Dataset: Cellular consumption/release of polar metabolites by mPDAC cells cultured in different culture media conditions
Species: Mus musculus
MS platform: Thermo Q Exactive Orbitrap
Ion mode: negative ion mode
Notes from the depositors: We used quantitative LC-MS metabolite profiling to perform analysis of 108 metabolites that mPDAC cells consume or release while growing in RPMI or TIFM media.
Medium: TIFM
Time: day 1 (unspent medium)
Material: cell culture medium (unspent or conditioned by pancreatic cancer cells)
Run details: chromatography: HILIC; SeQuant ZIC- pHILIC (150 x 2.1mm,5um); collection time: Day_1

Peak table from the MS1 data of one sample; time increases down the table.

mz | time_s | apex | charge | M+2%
159.012 | 687 | 6.0e4 | - | -
662.409 | 687 | 5.9e4 | - | -
434.867 | 687 | 4.9e4 | - | -
532.845 | 687 | 4.7e4 | - | -
168.752 | 687 | 4.1e4 | - | -
128.692 | 687 | 3.8e4 | - | -
469.733 | 687 | 3.7e4 | - | -
329.089 | 687 | 3.5e4 | - | -
91.041 | 687 | 3.4e4 | - | -
638.235 | 687 | 3.4e4 | - | -
245.158 | 687 | 3.2e4 | - | -
96.132 | 687 | 3.0e4 | - | -
90.031 | 687 | 2.8e4 | - | -
74.844 | 687 | 2.6e4 | - | -
109.239 | 687 | 2.6e4 | - | -
89.206 | 687 | 2.6e4 | - | -
107.594 | 687 | 2.5e4 | - | -
79.106 | 687 | 2.5e4 | - | -
133.024 | 689 | 1.8e5 | - | -
334.996 | 689 | 6.2e4 | - | -
352.916 | 689 | 6.1e4 | - | -
181.062 | 689 | 5.7e4 | - | -
158.589 | 689 | 4.1e4 | - | -
188.418 | 689 | 4.0e4 | - | -
115.974 | 689 | 3.8e4 | - | -
393.047 | 689 | 3.7e4 | - | -
197.527 | 689 | 3.7e4 | - | -
165.602 | 689 | 3.1e4 | - | -
303.015 | 689 | 2.7e4 | - | -
227.528 | 689 | 2.7e4 | - | -
90.031 | 689 | 2.6e4 | - | -
80.141 | 689 | 2.6e4 | - | -
86.021 | 689 | 2.4e4 | - | -
90.447 | 689 | 2.4e4 | - | -
74.530 | 689 | 2.3e4 | - | -
133.033 | 690 | 2.5e5 | - | -
357.002 | 690 | 2.2e5 | - | -
137.034 | 690 | 1.5e5 | - | -
132.982 | 690 | 8.3e4 | - | -
271.051 | 690 | 7.5e4 | - | -
454.980 | 690 | 6.7e4 | - | -
137.014 | 690 | 6.6e4 | - | -
137.992 | 690 | 4.2e4 | - | -
195.016 | 690 | 3.9e4 | - | -
188.435 | 690 | 3.6e4 | - | -
81.552 | 690 | 3.0e4 | - | -
256.238 | 690 | 2.7e4 | - | -
78.090 | 690 | 2.6e4 | - | -
308.971 | 691 | 2.1e5 | - | -
159.477 | 691 | 7.9e4 | - | -
362.999 | 691 | 4.9e4 | - | -
276.963 | 691 | 4.1e4 | - | -
159.419 | 691 | 3.9e4 | - | -
192.245 | 691 | 3.7e4 | - | -
222.064 | 691 | 3.0e4 | - | -
133.038 | 692 | 9.7e4 | - | -
320.070 | 692 | 9.2e4 | - | -
296.059 | 692 | 6.4e4 | - | -
299.017 | 692 | 5.2e4 | - | -
132.976 | 692 | 5.1e4 | - | -
142.052 | 692 | 4.1e4 | - | -
412.860 | 692 | 3.5e4 | - | -
201.040 | 692 | 3.3e4 | - | -
289.035 | 693 | 1.5e5 | - | -
325.079 | 693 | 6.4e4 | - | -
98.975 | 693 | 6.0e4 | - | -
244.967 | 693 | 4.2e4 | - | -
263.041 | 693 | 3.2e4 | - | -
280.912 | 693 | 2.5e4 | - | -
121.031 | 693 | 2.4e4 | - | -
394.850 | 695 | 1.0e5 | - | -
129.040 | 695 | 8.9e4 | - | -
315.960 | 695 | 8.1e4 | - | -
285.021 | 695 | 5.6e4 | - | -
320.970 | 695 | 5.3e4 | - | -
387.013 | 695 | 4.9e4 | - | -
205.054 | 695 | 3.7e4 | - | -
396.960 | 695 | 2.0e4 | - | -
272.949 | 696 | 1.7e5 | - | -
392.860 | 696 | 6.8e4 | - | -
80.966 | 696 | 4.5e4 | - | -
358.890 | 696 | 4.3e4 | - | -
312.985 | 696 | 3.3e4 | - | -
394.037 | 696 | 2.9e4 | - | -
394.935 | 697 | 7.9e4 | - | -
255.915 | 697 | 7.1e4 | - | -
368.915 | 697 | 3.5e4 | - | -
132.050 | 697 | 3.5e4 | - | -
296.871 | 697 | 3.4e4 | - | -
174.042 | 697 | 3.1e4 | - | -
181.047 | 697 | 3.0e4 | - | -
282.036 | 697 | 2.3e4 | - | -
143.073 | 697 | 2.2e4 | - | -
236.905 | 698 | 1.1e5 | - | -
355.013 | 698 | 1.1e5 | - | -
306.982 | 698 | 9.9e4 | - | -
361.010 | 698 | 8.8e4 | - | -
315.882 | 698 | 5.4e4 | - | -
256.912 | 698 | 4.6e4 | - | -
391.949 | 698 | 3.4e4 | - | -
